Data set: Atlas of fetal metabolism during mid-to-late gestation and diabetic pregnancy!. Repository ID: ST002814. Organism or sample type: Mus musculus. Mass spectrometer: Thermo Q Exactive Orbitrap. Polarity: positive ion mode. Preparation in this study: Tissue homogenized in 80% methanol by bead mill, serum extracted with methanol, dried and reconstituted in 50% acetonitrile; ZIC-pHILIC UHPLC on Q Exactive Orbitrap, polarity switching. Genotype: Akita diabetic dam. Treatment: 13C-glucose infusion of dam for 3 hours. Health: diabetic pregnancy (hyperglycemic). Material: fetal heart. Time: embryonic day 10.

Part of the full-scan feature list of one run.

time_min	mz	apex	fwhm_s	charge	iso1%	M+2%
12.71	304.9915	1.2e4	126	-	-	-
12.71	318.9385	1.1e4	147	-	-	-
12.71	357.9731	6.6e3	55	-	-	-
12.71	366.9171	6.4e3	42	-	-	-
12.71	206.1026	5.5e3	192	-	-	-
12.71	177.9575	5.3e3	23	-	-	-
12.71	171.0883	5.0e3	24	-	-	-
12.71	182.0290	4.8e3	34	-	-	-
12.71	143.0110	4.7e3	168	-	-	-
12.71	206.1393	4.4e3	60	-	-	-
12.77	391.9606	1.9e4	122	-	-	-
12.77	322.9101	1.7e4	157	-	-	-
12.77	104.0824	1.6e4	38	-	-	-
12.77	400.8872	1.2e4	116	-	-	-
12.77	245.0247	9.3e3	73	-	-	-
12.77	319.9356	6.2e3	75	-	-	-
12.77	417.9572	6.0e3	45	-	-	-
12.77	115.0758	5.9e3	202	-	-	-
12.77	136.0759	5.7e3	296	-	-	-
12.77	244.0336	4.8e3	44	-	-	-
12.77	157.0803	4.3e3	49	-	-	-
12.77	91.0542	4.2e3	52	-	-	-
12.77	444.8939	4.1e3	59	-	-	-
12.82	175.1288	3.2e4	34	-	-	-
12.82	184.9662	7.6e3	168	-	-	-
12.82	114.0554	6.5e3	330	-	-	-
12.82	246.9221	5.7e3	99	-	-	-
12.82	176.9617	5.6e3	140	-	-	-
12.82	178.9863	5.5e3	92	-	-	-
12.82	151.0867	5.4e3	168	-	-	-
12.82	357.9192	4.8e3	84	-	-	-
12.82	298.2741	4.6e3	127	-	-	-
12.88	320.9690	1.4e4	160	-	-	-
12.88	167.0473	8.4e3	164	-	-	-
12.88	212.1149	6.6e3	28	-	-	-
12.88	395.9198	5.5e3	70	-	-	-
12.88	362.9280	5.3e3	67	-	-	-
12.88	214.1802	4.1e3	71	-	-	-
12.88	166.0503	3.2e3	29	-	-	-
12.93	212.0117	2.2e4	91	-	-	-
12.93	396.9160	1.6e4	144	-	-	-
12.93	211.1169	1.5e4	24	-	-	-
12.93	190.1319	1.4e4	24	-	-	-
12.93	144.1132	7.6e3	28	-	-	-
12.93	390.9640	4.7e3	84	-	-	-
12.93	161.0922	3.9e3	68	-	-	-
13.00	120.1022	7.8e3	178	-	-	-
13.00	303.9577	7.6e3	140	-	-	-
13.00	189.1623	6.2e3	18	-	-	-
13.00	399.8906	4.3e3	65	-	-	-
13.00	246.2429	4.0e3	68	-	-	-
13.05	500.8899	4.1e3	84	-	-	-
13.05	112.0761	3.5e3	57	-	-	-
13.12	145.1085	2.0e4	32	-	-	-
13.12	397.9149	3.8e3	43	-	-	-
13.12	118.0502	3.7e3	43	-	-	-
13.17	173.1172	7.7e3	212	-	-	-
13.17	118.0979	6.0e3	25	-	-	-
13.17	118.0823	3.2e3	29	-	-	-
13.17	137.0251	3.1e3	50	-	-	-
13.23	336.9152	6.5e3	18	-	-	-
13.23	379.9002	4.6e3	134	-	-	-
13.23	215.1576	3.1e3	15	-	-	-
13.30	212.0649	1.5e4	32	-	-	-
13.30	138.0664	4.1e3	58	-	-	-
13.35	341.9419	6.6e3	102	-	-	-
13.35	156.9907	3.6e3	36	-	-	-
13.42	363.9239	4.8e3	57	-	-	-
13.42	328.9779	3.6e3	36	-	-	-
13.42	102.1283	3.5e3	64	-	-	-
13.42	316.2843	3.5e3	22	-	-	-
13.42	338.8841	3.2e3	25	-	-	-
13.42	104.0994	2.9e3	36	-	-	-
13.47	225.1231	3.5e3	29	-	-	-
13.53	218.9362	3.8e3	29	-	-	-
13.53	240.1709	3.3e3	25	-	-	-
13.53	226.1593	3.2e3	25	-	-	-
13.60	212.0505	6.3e3	54	-	-	-
13.60	118.1207	3.8e3	47	-	-	-
13.65	212.1762	2.5e4	25	-	-	-
13.65	199.0149	3.5e3	54	-	-	-
13.72	221.0235	3.3e3	25	-	-	-
13.77	213.1235	3.7e3	54	-	-	-
13.90	313.0001	5.7e3	137	-	-	-
13.90	216.0666	3.7e3	58	-	-	-
13.90	274.2737	3.4e3	25	-	-	-
13.90	129.0912	3.3e3	28	-	-	-
13.95	262.8881	7.4e4	28	-	-	-
13.95	274.9592	7.3e4	28	-	-	-
13.95	279.9147	4.1e4	28	-	-	-
13.95	284.8701	3.7e4	28	-	-	-
13.95	360.9060	1.1e4	28	-	-	-
13.95	306.8519	9.9e3	28	-	-	-
13.95	325.8964	8.1e3	21	-	-	-
13.95	366.9098	7.3e3	25	-	-	-
13.95	320.9278	7.0e3	35	-	-	-
13.95	321.9133	6.5e3	188	-	-	-
13.95	344.9285	6.4e3	18	-	-	-
13.95	303.9029	6.0e3	115	-	-	-
13.95	325.8845	5.4e3	17	-	-	-
13.95	382.8875	4.3e3	18	-	-	-
13.95	153.1275	3.4e3	61	-	-	-
14.01	212.0598	3.7e4	17	-	-	-
14.01	275.0910	2.0e4	174	-	-	-
14.01	157.0286	1.8e4	310	-	-	-
14.01	278.8620	7.1e3	25	-	-	-
14.01	142.0519	6.6e3	283	-	-	-
14.01	300.8438	6.6e3	25	-	-	-
14.01	469.0205	6.4e3	25	-	-	-
14.01	256.9835	5.3e3	98	-	-	-
14.01	198.9433	4.8e3	113	-	-	-
14.01	268.1039	4.0e3	57	-	-	-
14.07	251.1599	5.7e3	119	-	-	-
14.07	91.0545	3.7e3	92	-	-	-
14.07	124.0440	3.7e3	71	-	-	-
14.13	258.1196	7.2e4	38	1	11	-
14.13	212.1280	3.3e4	70	-	-	-
14.13	240.9981	7.8e3	164	-	-	-
14.13	277.0949	4.5e3	75	-	-	-
14.13	331.0020	4.2e3	68	-	-	-
14.13	255.2318	3.3e3	20	-	-	-
14.19	337.8989	1.4e5	24	-	-	-
14.19	354.9254	1.0e5	24	-	-	-
14.19	342.8543	4.0e4	24	-	-	-
14.19	359.8808	3.8e4	24	-	-	-
14.19	364.8362	2.8e4	24	-	-	-
14.19	400.8961	9.4e3	20	-	-	-
14.19	386.8179	8.7e3	24	-	-	-
14.19	405.8500	8.4e3	24	-	-	-
14.19	416.8725	7.9e3	20	-	-	-
14.19	462.8550	4.7e3	17	-	-	-
14.19	143.1544	4.5e3	119	-	-	-
14.19	215.1575	3.9e3	56	-	-	-
14.19	187.1330	3.9e3	56	-	-	-
14.19	206.1391	3.1e3	21	-	-	-
14.24	141.0510	5.7e4	296	-	-	-
14.24	380.8105	4.3e3	17	-	-	-
14.24	272.2584	3.9e3	70	-	-	-
14.30	225.0204	4.5e3	127	-	-	-
14.30	159.1493	3.5e3	85	-	-	-
14.36	139.0180	1.6e5	379	-	-	-
14.36	212.0117	2.4e4	53	-	-	-
14.36	163.0329	1.9e4	212	-	-	-
14.36	239.9642	1.3e4	144	-	-	-
14.36	153.9579	5.6e3	164	-	-	-
14.36	432.8874	4.9e3	81	-	-	-
14.41	257.1531	3.8e4	136	-	-	-
14.41	291.0685	2.1e4	164	-	-	-
14.41	346.9817	1.7e4	102	-	-	-
14.41	212.9858	5.5e3	123	-	-	-
14.41	328.9780	3.9e3	38	-	-	-
14.41	259.9626	3.8e3	59	-	-	-
14.41	149.0598	3.7e3	28	-	-	-
14.41	245.0197	3.7e3	45	-	-	-
14.41	213.1234	3.2e3	28	-	-	-
14.48	143.0486	9.3e3	300	-	-	-
14.48	373.9449	8.7e3	106	-	-	-
14.48	269.0044	7.4e3	97	-	-	-
14.48	199.9801	4.4e3	52	-	-	-
14.48	178.9862	4.2e3	38	-	-	-
14.48	75.1005	4.1e3	88	-	-	-
14.48	221.0234	4.1e3	17	-	-	-
14.53	197.0088	1.8e4	171	-	-	-
14.53	174.0010	1.3e4	122	-	-	-
14.53	242.9995	9.5e3	188	-	-	-
14.53	116.0023	8.1e3	181	-	-	-
14.53	247.9828	6.7e3	158	-	-	-
14.53	453.9026	6.6e3	81	-	-	-
14.53	403.9378	6.3e3	109	-	-	-
14.53	311.9448	5.5e3	98	-	-	-
14.53	352.9714	4.2e3	48	-	-	-
14.53	214.1802	4.0e3	48	-	-	-
14.53	219.9711	3.8e3	55	-	-	-
14.53	218.9362	3.8e3	45	-	-	-
14.53	225.1232	3.7e3	52	-	-	-
14.53	450.0109	3.4e3	45	-	-	-
14.59	122.0066	4.9e4	198	1	14	14
14.59	197.0170	4.4e4	133	-	-	-
14.59	212.1760	2.7e4	38	-	-	-
14.59	274.9938	1.7e4	112	-	-	-
14.59	290.0345	1.7e4	140	-	-	-
14.59	251.9781	1.5e4	126	-	-	-
14.59	137.9805	6.0e3	161	-	-	-
14.59	257.9674	5.8e3	120	-	-	-
14.59	260.9973	5.6e3	91	-	-	-
14.59	419.9150	5.5e3	63	-	-	-
14.59	223.9803	4.7e3	81	-	-	-
14.59	155.9819	4.4e3	133	-	-	-
14.59	454.8695	4.0e3	48	-	-	-
14.59	225.1959	3.9e3	76	-	-	-
14.59	232.1181	3.7e3	59	-	-	-
14.59	199.0147	3.5e3	24	-	-	-
14.59	191.1643	3.4e3	41	-	-	-
14.65	250.9942	1.9e4	126	-	-	-
14.65	274.0569	1.7e4	175	-	-	-
14.65	277.9575	7.3e3	105	-	-	-
14.65	141.1387	4.5e3	45	-	-	-
14.65	325.9605	4.4e3	70	-	-	-
14.71	434.8918	2.2e4	25	-	-	-
14.71	173.0171	1.1e4	118	-	-	-
14.71	417.8652	1.0e4	21	-	-	-
14.71	370.9818	1.0e4	113	-	-	-
14.71	439.8479	7.4e3	17	-	-	-
14.71	140.0213	7.3e3	338	-	-	-
14.71	497.8877	6.1e3	17	-	-	-
14.71	284.9881	5.2e3	147	-	-	-
14.71	203.9937	4.0e3	39	-	-	-
14.77	375.9374	1.4e4	133	-	-	-
14.77	240.0479	1.1e4	151	-	-	-
14.77	233.9677	9.8e3	123	-	-	-
14.77	202.1554	4.2e3	28	-	-	-
14.82	273.9600	3.8e4	104	-	-	-
14.82	198.0011	2.9e4	144	-	-	-
14.82	96.9578	2.2e4	185	-	-	-
14.82	294.0251	9.8e3	115	-	-	-
14.82	195.9745	9.8e3	141	-	-	-
14.82	280.9838	7.1e3	140	-	-	-
14.82	452.8808	6.9e3	101	-	-	-
14.82	316.9911	6.1e3	97	-	-	-
14.82	354.0357	5.8e3	133	-	-	-
14.82	275.9781	5.0e3	95	-	-	-
14.82	419.8928	5.0e3	48	-	-	-
14.82	262.1436	5.0e3	76	-	-	-
14.82	159.1625	4.9e3	35	-	-	-
14.82	237.0011	4.6e3	102	-	-	-
14.82	375.9253	4.4e3	45	-	-	-
14.82	545.9982	3.7e3	42	-	-	-
14.88	193.0949	3.5e4	171	-	-	-
14.88	212.0146	2.5e4	38	-	-	-
14.88	297.9603	2.4e4	185	-	-	-
14.88	351.9372	2.2e4	101	-	-	-
14.88	378.9005	1.2e4	122	-	-	-
14.88	304.9368	1.2e4	147	-	-	-
14.88	216.0480	1.1e4	133	-	-	-
14.88	199.9965	1.1e4	144	-	-	-
14.88	212.0720	8.7e3	38	-	-	-
14.88	340.0288	6.6e3	133	-	-	-
14.88	223.9863	6.4e3	168	-	-	-
14.88	219.9296	5.3e3	133	-	-	-
14.88	437.8990	5.1e3	28	-	-	-
14.88	286.2011	4.2e3	41	-	-	-
14.88	180.1472	3.8e3	31	-	-	-
14.88	335.9068	3.8e3	25	-	-	-
14.88	305.9355	3.5e3	17	-	-	-
14.88	112.0761	3.4e3	55	-	-	-
14.94	116.0822	7.2e4	38	-	-	-
14.94	374.9032	1.9e4	79	-	-	-
14.94	274.9439	1.4e4	108	-	-	-
14.94	215.9736	1.1e4	93	-	-	-
14.94	239.9323	1.1e4	151	-	-	-
14.94	179.0106	7.1e3	181	-	-	-
14.94	239.0140	4.9e3	38	-	-	-
14.94	236.8978	4.6e3	51	-	-	-
14.94	337.9405	4.4e3	48	-	-	-
15.00	209.0690	2.2e4	79	-	-	-
15.00	212.1790	1.7e4	51	-	-	-
15.00	223.9544	1.2e4	158	-	-	-
15.00	222.9211	1.1e4	76	-	-	-
15.00	196.9670	8.8e3	89	-	-	-
15.00	300.9226	8.0e3	79	-	-	-
15.00	102.0134	4.2e3	62	-	-	-
15.00	220.1776	3.5e3	24	-	-	-
15.05	418.8930	1.7e4	76	-	-	-
15.05	212.1378	9.8e3	62	-	-	-
15.05	238.8986	8.5e3	72	-	-	-
15.05	212.1158	7.7e3	100	-	-	-
15.05	178.9688	4.3e3	27	-	-	-
15.05	199.0756	3.9e3	34	-	-	-
15.11	142.9482	6.4e4	192	-	-	-
15.11	212.0110	1.6e4	38	-	-	-
15.11	220.9195	9.7e3	76	-	-	-
15.17	218.8955	2.2e4	51	-	-	-
15.17	266.9146	1.1e4	48	-	-	-
15.17	180.9042	1.0e4	62	-	-	-
15.17	356.0058	9.1e3	79	-	-	-
15.17	212.1246	8.1e3	31	-	-	-
15.17	438.8404	6.7e3	62	-	-	-
15.17	222.9463	5.4e3	111	-	-	-
15.17	258.9285	4.4e3	31	-	-	-
15.17	116.1074	4.2e3	76	-	-	-
15.17	218.9363	4.0e3	21	-	-	-
15.22	120.9726	6.6e4	90	-	-	-
15.22	250.0509	5.3e4	86	-	-	-
15.22	195.9829	2.3e4	83	-	-	-
15.22	340.9156	2.1e4	58	-	-	-
15.22	178.9031	1.1e4	122	-	-	-
15.22	261.9461	9.9e3	140	-	-	-
15.22	202.0687	9.6e3	79	-	-	-
15.22	136.9464	7.6e3	140	-	-	-
15.22	180.9396	7.2e3	86	-	-	-
15.22	140.9592	6.3e3	125	-	-	-
15.22	462.8580	6.3e3	34	-	-	-
15.22	284.9274	6.0e3	31	-	-	-
15.22	344.8929	5.9e3	62	-	-	-
15.22	184.9661	5.0e3	48	-	-	-
15.22	380.0210	4.8e3	27	-	-	-
15.22	198.9057	4.7e3	52	-	-	-
15.22	536.8632	4.1e3	27	-	-	-
15.22	252.0488	4.0e3	38	-	-	-
15.22	197.1536	3.4e3	27	-	-	-
15.28	143.0397	9.8e4	157	1	5	-
15.28	120.0239	9.9e3	143	-	-	-
15.28	160.9015	9.3e3	41	-	-	-
15.28	242.9105	9.3e3	31	-	-	-
15.28	126.0528	9.2e3	55	-	-	-
15.28	122.9701	8.3e3	65	-	-	-
15.28	215.0765	7.7e3	86	-	-	-
15.28	458.8867	6.0e3	27	-	-	-
15.28	326.8835	5.1e3	31	-	-	-
15.28	156.9456	4.3e3	24	-	-	-
15.28	242.1578	3.8e3	27	-	-	-
15.34	203.9558	5.7e4	93	-	-	-
15.34	219.9830	2.9e4	107	-	-	-
15.34	422.8651	1.2e4	55	-	-	-
15.34	395.9984	5.2e3	38	-	-	-
15.34	214.9394	4.9e3	31	-	-	-
15.34	246.9230	4.8e3	37	-	-	-
15.34	343.8951	4.6e3	66	-	-	-
15.39	162.9291	7.5e4	83	-	-	-
15.39	119.0399	4.5e4	132	-	-	-
15.39	256.0589	4.2e4	100	-	-	-
15.39	296.9260	2.5e4	58	-	-	-
15.39	162.0706	1.5e4	125	-	-	-
15.39	260.9123	1.2e4	55	-	-	-
15.39	121.9733	8.8e3	79	-	-	-
15.39	244.9025	7.8e3	41	-	-	-
15.39	324.8597	6.8e3	24	-	-	-
15.39	161.9989	6.5e3	104	-	-	-
15.39	240.9187	6.3e3	65	-	-	-
15.39	272.0329	4.8e3	48	-	-	-
15.39	216.1958	3.6e3	27	-	-	-
15.45	202.9218	1.5e5	48	-	-	-
15.45	164.9302	6.1e4	55	-	-	-
15.45	136.9499	3.1e4	73	-	-	-
15.45	362.8975	1.8e4	41	-	-	-
15.45	406.8874	1.6e4	41	-	-	-
15.45	280.9112	8.6e3	34	-	-	-
15.45	198.9619	7.3e3	44	-	-	-
15.45	524.8572	7.3e3	34	-	-	-
15.45	384.9052	7.2e3	62	-	-	-
15.45	264.9334	6.7e3	31	-	-	-
15.45	188.0271	6.5e3	41	-	-	-
15.45	260.8804	5.9e3	34	-	-	-
15.45	201.1125	5.4e3	158	-	-	-
15.45	252.0254	4.7e3	24	-	-	-
15.45	186.9181	4.4e3	31	-	-	-
15.51	186.9442	1.3e5	51	1	11	13
15.51	226.9365	9.5e4	38	1	11	13
15.51	218.9488	2.8e4	48	-	-	-
15.51	296.0514	2.3e4	44	-	-	-
15.51	340.0412	1.3e4	44	-	-	-
15.51	262.9380	1.1e4	38	-	-	-
15.51	306.9283	8.4e3	41	-	-	-
15.51	145.0189	7.7e3	76	-	-	-
15.51	384.8794	7.6e3	27	-	-	-
15.51	248.9122	6.8e3	17	-	-	-
15.51	228.9100	6.4e3	27	-	-	-
15.51	390.8311	5.2e3	21	-	-	-
15.56	268.8933	1.1e5	34	-	-	-
15.56	292.9081	7.2e4	27	1	11	13
15.56	308.8858	5.2e4	27	-	-	-
15.56	358.8799	5.2e4	17	-	-	-
15.56	206.9435	3.8e4	55	-	-	-
15.56	250.9331	3.0e4	61	-	-	-
15.56	186.9121	2.7e4	41	-	-	-
15.56	226.9044	2.7e4	27	-	-	-
15.56	266.8969	1.8e4	21	-	-	-
15.56	213.0942	1.6e4	65	-	-	-
15.56	362.0231	1.6e4	37	-	-	-
15.56	212.0589	1.5e4	17	-	-	-
15.56	402.0157	1.3e4	27	-	-	-
15.56	284.9199	1.1e4	24	-	-	-
15.56	204.9226	1.1e4	34	-	-	-
15.56	328.9097	1.1e4	31	-	-	-
15.56	352.8757	1.1e4	17	-	-	-
15.56	424.0234	9.3e3	27	-	-	-
15.56	306.9018	9.3e3	14	-	-	-
15.56	418.8458	8.4e3	14	-	-	-
15.56	270.8939	7.0e3	21	-	-	-
15.56	528.8299	7.0e3	31	-	-	-
15.56	294.9228	4.8e3	14	-	-	-
15.56	113.0601	4.6e3	171	-	-	-
15.62	484.8954	4.8e4	41	-	-	-
15.62	464.8445	3.6e4	17	-	-	-
15.62	398.8725	3.6e4	17	-	-	-
15.62	374.8572	3.6e4	21	-	-	-
15.62	414.8498	2.6e4	17	-	-	-
15.62	312.9071	2.6e4	17	-	-	-
15.62	530.8149	2.3e4	14	-	-	-
15.62	546.7925	2.0e4	24	-	-	-
15.62	378.8790	2.0e4	21	-	-	-
15.62	570.8095	1.6e4	14	-	-	-
15.62	356.8973	1.6e4	30	-	-	-
15.62	480.8210	1.4e4	17	-	-	-
15.62	440.8268	1.0e4	14	-	-	-
15.62	163.0295	6.5e3	55	-	-	-
15.62	140.9973	5.5e3	103	-	-	-
15.68	444.8509	1.6e4	14	-	-	-
15.68	226.0978	6.1e3	161	-	-	-
15.74	686.3314	9.9e3	20	2	88	-
